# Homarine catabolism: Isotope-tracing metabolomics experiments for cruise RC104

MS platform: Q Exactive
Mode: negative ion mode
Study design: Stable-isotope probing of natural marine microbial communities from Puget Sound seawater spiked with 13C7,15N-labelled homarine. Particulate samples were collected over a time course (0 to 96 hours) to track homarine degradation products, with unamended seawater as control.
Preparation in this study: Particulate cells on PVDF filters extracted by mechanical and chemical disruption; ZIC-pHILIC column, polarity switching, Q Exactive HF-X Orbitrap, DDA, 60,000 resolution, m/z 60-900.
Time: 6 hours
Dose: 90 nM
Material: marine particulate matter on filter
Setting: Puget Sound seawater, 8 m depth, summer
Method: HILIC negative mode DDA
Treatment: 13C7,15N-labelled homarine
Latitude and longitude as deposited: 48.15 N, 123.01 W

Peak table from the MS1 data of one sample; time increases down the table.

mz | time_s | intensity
268.071 | 505 | 1.9e4
258.944 | 505 | 1.3e4
212.123 | 505 | 1.3e4
68.013 | 506 | 6.5e4
159.067 | 506 | 5.7e4
124.050 | 506 | 5.5e4
65.997 | 506 | 4.6e4
96.055 | 506 | 3.7e4
173.082 | 506 | 2.7e4
152.046 | 506 | 2.6e4
172.062 | 506 | 2.5e4
141.965 | 506 | 2.2e4
139.050 | 506 | 1.5e4
61.001 | 507 | 1.1e5
131.035 | 507 | 8.0e4
171.067 | 507 | 6.5e4
86.023 | 507 | 6.2e4
108.055 | 507 | 3.4e4
146.045 | 507 | 2.5e4
304.920 | 507 | 1.5e4
114.900 | 509 | 2.9e4
192.972 | 509 | 1.8e4
181.958 | 509 | 1.6e4
214.933 | 509 | 1.4e4
311.168 | 509 | 1.4e4
238.948 | 510 | 3.6e4
136.862 | 510 | 2.1e4
173.977 | 510 | 2.1e4
136.050 | 513 | 9.6e4
134.035 | 513 | 8.2e4
133.051 | 513 | 6.6e4
187.062 | 513 | 2.5e4
256.946 | 513 | 2.3e4
161.046 | 513 | 2.1e4
155.999 | 513 | 2.0e4
95.060 | 513 | 1.9e4
158.046 | 513 | 1.6e4
203.093 | 513 | 1.6e4
230.967 | 513 | 1.3e4
158.071 | 513 | 1.3e4
183.067 | 513 | 1.3e4
180.957 | 514 | 8.1e4
114.018 | 514 | 4.2e4
111.019 | 514 | 3.2e4
160.051 | 514 | 2.2e4
127.050 | 514 | 2.0e4
121.028 | 514 | 1.7e4
101.034 | 514 | 1.6e4
95.979 | 516 | 1.1e5
105.935 | 516 | 3.5e4
322.918 | 516 | 1.9e4
206.937 | 516 | 1.4e4
93.008 | 517 | 4.3e4
89.013 | 517 | 2.2e4
135.030 | 517 | 2.2e4
194.068 | 517 | 1.8e4
107.037 | 517 | 1.8e4
162.078 | 517 | 1.6e4
240.946 | 517 | 1.5e4
93.044 | 517 | 1.5e4
84.027 | 517 | 1.5e4
201.077 | 517 | 1.5e4
160.062 | 517 | 1.4e4
94.912 | 517 | 1.3e4
174.066 | 517 | 1.3e4
61.115 | 519 | 6.2e4
178.814 | 519 | 3.8e4
148.961 | 519 | 3.8e4
176.816 | 519 | 3.5e4
101.023 | 519 | 1.7e4
160.953 | 519 | 1.6e4
61.017 | 519 | 7.9e4
133.984 | 519 | 4.5e4
211.911 | 519 | 3.0e4
139.015 | 519 | 2.4e4
212.236 | 519 | 2.3e4
135.055 | 519 | 2.1e4
174.973 | 519 | 1.9e4
200.093 | 519 | 1.9e4
185.082 | 519 | 1.7e4
191.975 | 519 | 1.6e4
190.974 | 521 | 4.1e4
144.056 | 521 | 4.0e4
242.078 | 521 | 2.2e4
141.066 | 521 | 2.0e4
61.998 | 521 | 1.9e4
99.019 | 522 | 5.2e4
137.034 | 522 | 4.8e4
94.029 | 522 | 2.1e4
216.088 | 522 | 1.9e4
222.911 | 522 | 1.4e4
121.003 | 522 | 1.2e4
176.092 | 524 | 4.0e4
266.740 | 524 | 3.4e4
160.848 | 524 | 3.0e4
268.739 | 524 | 2.6e4
158.850 | 524 | 2.2e4
113.034 | 524 | 2.1e4
104.024 | 525 | 1.4e4
132.019 | 525 | 1.3e4
61.001 | 526 | 1.0e5
165.893 | 526 | 8.6e4
163.895 | 526 | 8.5e4
61.115 | 526 | 7.4e4
121.028 | 526 | 1.8e4
264.742 | 526 | 1.8e4
252.884 | 528 | 3.1e4
125.071 | 528 | 1.3e4
61.017 | 529 | 8.7e4
133.014 | 529 | 3.1e4
189.077 | 529 | 2.5e4
172.023 | 529 | 1.9e4
107.024 | 531 | 5.2e4
119.024 | 531 | 2.1e4
171.847 | 531 | 2.1e4
234.892 | 531 | 1.5e4
115.006 | 531 | 1.4e4
236.890 | 531 | 1.2e4
307.677 | 531 | 4.7e4
190.021 | 531 | 2.6e4
106.980 | 531 | 2.2e4
254.888 | 531 | 1.6e4
178.899 | 531 | 1.5e4
358.873 | 533 | 5.8e4
300.684 | 533 | 4.1e4
254.882 | 533 | 2.5e4
169.849 | 534 | 5.7e4
180.841 | 534 | 4.3e4
297.687 | 534 | 1.8e4
212.123 | 534 | 1.6e4
61.036 | 535 | 5.6e4
220.893 | 535 | 4.2e4
74.023 | 535 | 3.4e4
133.039 | 535 | 1.4e4
389.668 | 536 | 7.3e4
61.017 | 536 | 6.6e4
73.028 | 536 | 3.2e4
160.842 | 537 | 1.1e5
377.602 | 537 | 9.4e4
308.676 | 537 | 4.1e4
207.898 | 537 | 4.0e4
470.861 | 537 | 4.0e4
178.843 | 537 | 3.6e4
393.664 | 537 | 3.4e4
235.930 | 537 | 2.7e4
332.883 | 537 | 2.7e4
94.992 | 537 | 2.6e4
190.072 | 537 | 1.7e4
233.932 | 539 | 6.0e4
158.844 | 539 | 5.9e4
96.959 | 539 | 5.2e4
231.934 | 539 | 3.5e4
260.740 | 539 | 3.5e4
61.026 | 539 | 3.2e4
176.901 | 539 | 1.4e4
306.678 | 540 | 8.9e4
205.900 | 540 | 8.3e4
61.017 | 540 | 8.1e4
472.859 | 540 | 4.1e4
468.864 | 540 | 3.7e4
61.014 | 540 | 3.6e4
330.884 | 540 | 2.6e4
453.870 | 540 | 1.9e4
457.867 | 541 | 8.1e4
356.875 | 541 | 6.0e4
203.902 | 541 | 3.8e4
198.824 | 541 | 3.3e4
371.609 | 541 | 3.0e4
78.913 | 541 | 2.9e4
78.905 | 541 | 2.5e4
245.808 | 541 | 2.5e4
260.811 | 541 | 2.2e4
109.076 | 541 | 1.9e4
123.647 | 541 | 1.6e4
123.670 | 541 | 1.3e4
373.606 | 543 | 9.2e4
391.666 | 543 | 8.4e4
455.869 | 543 | 7.4e4
211.278 | 543 | 6.3e4
61.036 | 543 | 5.8e4
459.864 | 543 | 5.7e4
141.921 | 543 | 3.4e4
80.728 | 543 | 3.1e4
81.104 | 543 | 2.6e4
79.099 | 543 | 1.8e4
78.737 | 543 | 1.6e4
211.786 | 543 | 1.2e4
61.003 | 544 | 3.2e4
240.815 | 544 | 2.5e4
162.840 | 545 | 6.1e4
121.028 | 545 | 2.6e4
360.871 | 545 | 2.3e4
112.984 | 545 | 2.1e4
328.782 | 545 | 1.8e4
78.930 | 546 | 2.0e4
200.822 | 548 | 5.5e4
202.820 | 548 | 3.1e4
80.929 | 548 | 2.5e4
215.082 | 548 | 2.0e4
345.878 | 548 | 1.6e4
116.070 | 549 | 6.2e4
91.021 | 549 | 5.3e4
189.077 | 549 | 3.0e4
172.062 | 549 | 2.4e4
228.069 | 549 | 2.3e4
211.912 | 549 | 1.9e4
158.955 | 549 | 1.4e4
135.035 | 549 | 1.3e4
226.760 | 550 | 7.4e4
144.920 | 550 | 2.1e4
212.123 | 550 | 2.0e4
123.692 | 550 | 1.4e4
218.895 | 551 | 6.3e4
300.684 | 551 | 3.8e4
387.670 | 551 | 3.2e4
379.600 | 551 | 2.6e4
80.902 | 551 | 2.6e4
173.082 | 551 | 2.2e4
212.026 | 551 | 2.0e4
302.731 | 551 | 1.8e4
159.066 | 553 | 4.3e4
171.847 | 553 | 2.5e4
65.997 | 554 | 3.7e4
118.910 | 554 | 2.7e4
239.140 | 554 | 1.9e4
113.034 | 554 | 1.8e4
247.805 | 554 | 1.7e4
131.035 | 555 | 1.0e5
123.055 | 555 | 9.3e4
130.040 | 555 | 8.7e4
136.050 | 555 | 8.6e4
134.035 | 555 | 8.6e4
148.051 | 555 | 8.4e4
157.051 | 555 | 8.0e4
118.040 | 555 | 7.5e4
133.051 | 555 | 7.2e4
163.062 | 555 | 6.9e4
159.067 | 555 | 5.9e4
175.062 | 555 | 5.6e4
186.078 | 555 | 5.1e4
138.066 | 555 | 4.9e4
177.077 | 555 | 4.3e4
135.055 | 555 | 3.9e4
97.039 | 555 | 3.9e4
198.078 | 555 | 3.9e4
149.046 | 555 | 3.4e4
134.071 | 555 | 3.2e4
80.911 | 555 | 2.9e4
146.035 | 555 | 2.6e4
76.987 | 555 | 2.5e4
202.073 | 555 | 2.4e4
161.082 | 555 | 2.3e4
156.942 | 555 | 2.2e4
133.040 | 555 | 2.2e4
200.093 | 555 | 2.1e4
138.022 | 555 | 2.0e4
187.062 | 555 | 1.8e4
158.046 | 555 | 1.6e4
210.078 | 555 | 1.6e4
135.066 | 555 | 1.5e4
165.077 | 556 | 2.1e4
167.851 | 558 | 4.5e4
116.927 | 558 | 1.9e4
93.044 | 558 | 1.9e4
176.901 | 558 | 1.7e4
61.115 | 559 | 1.1e5
171.067 | 559 | 5.8e4
121.028 | 559 | 2.7e4
279.756 | 559 | 1.5e4
122.966 | 559 | 1.4e4
140.045 | 559 | 1.3e4
138.906 | 560 | 4.7e4
96.910 | 560 | 3.6e4
160.051 | 560 | 2.9e4
94.912 | 560 | 2.9e4
277.758 | 560 | 2.6e4
157.011 | 560 | 1.5e4
194.899 | 561 | 4.0e4
206.162 | 561 | 2.1e4
141.000 | 562 | 8.9e4
212.017 | 562 | 4.5e4
216.897 | 562 | 3.9e4
240.815 | 562 | 2.3e4
155.999 | 562 | 2.0e4
212.123 | 562 | 1.7e4
151.060 | 564 | 8.7e4
61.002 | 564 | 3.0e4
302.682 | 565 | 8.8e4
136.908 | 565 | 4.4e4
172.976 | 565 | 3.3e4
354.877 | 565 | 2.5e4
61.017 | 566 | 6.9e4
142.962 | 566 | 1.7e4
212.236 | 566 | 1.6e4
198.895 | 566 | 1.6e4
61.036 | 567 | 4.7e4
61.998 | 567 | 4.1e4
121.039 | 567 | 3.3e4
211.912 | 567 | 3.1e4
236.890 | 567 | 3.0e4
116.024 | 567 | 2.3e4
157.015 | 569 | 9.0e4
61.017 | 569 | 8.0e4
196.897 | 569 | 4.4e4
115.039 | 569 | 1.6e4
212.132 | 570 | 4.6e4
300.684 | 570 | 4.3e4
78.931 | 570 | 1.8e4
300.804 | 570 | 1.6e4
159.067 | 571 | 4.1e4
94.029 | 571 | 2.4e4
298.806 | 571 | 1.7e4
123.669 | 571 | 1.5e4
211.066 | 571 | 1.4e4
211.279 | 572 | 6.5e4
190.974 | 572 | 3.7e4
92.049 | 572 | 3.5e4
215.993 | 572 | 2.6e4
61.003 | 572 | 2.0e4
198.955 | 572 | 1.9e4
138.030 | 572 | 1.4e4
212.874 | 573 | 7.0e4
61.002 | 573 | 2.2e4
80.929 | 573 | 1.9e4
80.728 | 573 | 1.5e4
80.964 | 575 | 6.0e4
134.981 | 575 | 4.8e4
61.026 | 575 | 2.6e4
329.657 | 575 | 2.6e4
231.934 | 575 | 1.5e4
160.953 | 575 | 1.3e4
68.013 | 576 | 7.3e4
285.707 | 576 | 3.9e4
287.705 | 576 | 3.6e4
163.895 | 576 | 3.3e4
165.018 | 576 | 3.2e4
345.719 | 576 | 2.7e4
331.655 | 576 | 2.7e4
149.046 | 576 | 2.1e4
96.008 | 576 | 1.8e4
192.972 | 576 | 1.6e4
127.050 | 576 | 1.3e4
133.984 | 577 | 4.3e4
123.901 | 577 | 4.2e4
125.034 | 577 | 4.0e4
159.067 | 577 | 3.8e4
134.959 | 577 | 3.3e4
108.019 | 577 | 2.9e4
134.071 | 577 | 2.9e4
165.893 | 577 | 2.6e4
152.045 | 577 | 2.4e4
95.060 | 577 | 1.6e4
241.757 | 578 | 9.5e4
133.051 | 578 | 5.3e4
245.752 | 578 | 2.0e4
125.899 | 578 | 1.8e4
248.741 | 580 | 8.8e4
131.035 | 580 | 6.7e4
243.755 | 580 | 6.4e4
239.760 | 580 | 6.4e4
254.734 | 580 | 3.3e4
160.051 | 580 | 2.0e4
103.919 | 580 | 1.8e4
259.731 | 581 | 7.9e4
257.733 | 581 | 7.9e4
61.017 | 581 | 7.8e4
260.730 | 581 | 3.7e4
300.685 | 581 | 2.5e4
298.687 | 582 | 3.8e4
261.729 | 582 | 3.5e4
152.947 | 582 | 2.4e4
138.874 | 584 | 5.6e4
255.735 | 584 | 4.8e4
180.812 | 584 | 4.6e4
61.019 | 584 | 4.6e4
226.879 | 584 | 4.2e4
96.959 | 584 | 3.1e4
136.862 | 584 | 2.9e4
258.733 | 584 | 2.5e4
262.728 | 584 | 2.2e4
180.812 | 585 | 4.2e4
214.783 | 585 | 2.7e4
187.062 | 585 | 2.2e4
66.008 | 585 | 2.0e4
63.991 | 585 | 1.8e4
116.024 | 585 | 1.7e4
206.162 | 585 | 1.6e4
123.019 | 585 | 1.5e4
213.783 | 586 | 6.1e4
150.949 | 586 | 4.6e4
296.689 | 586 | 4.4e4
211.786 | 586 | 3.5e4
65.997 | 586 | 2.9e4
245.808 | 586 | 2.3e4
457.867 | 586 | 1.6e4
161.082 | 586 | 1.6e4
212.124 | 586 | 1.5e4
217.778 | 586 | 1.3e4
201.801 | 588 | 8.1e4
136.862 | 588 | 5.3e4
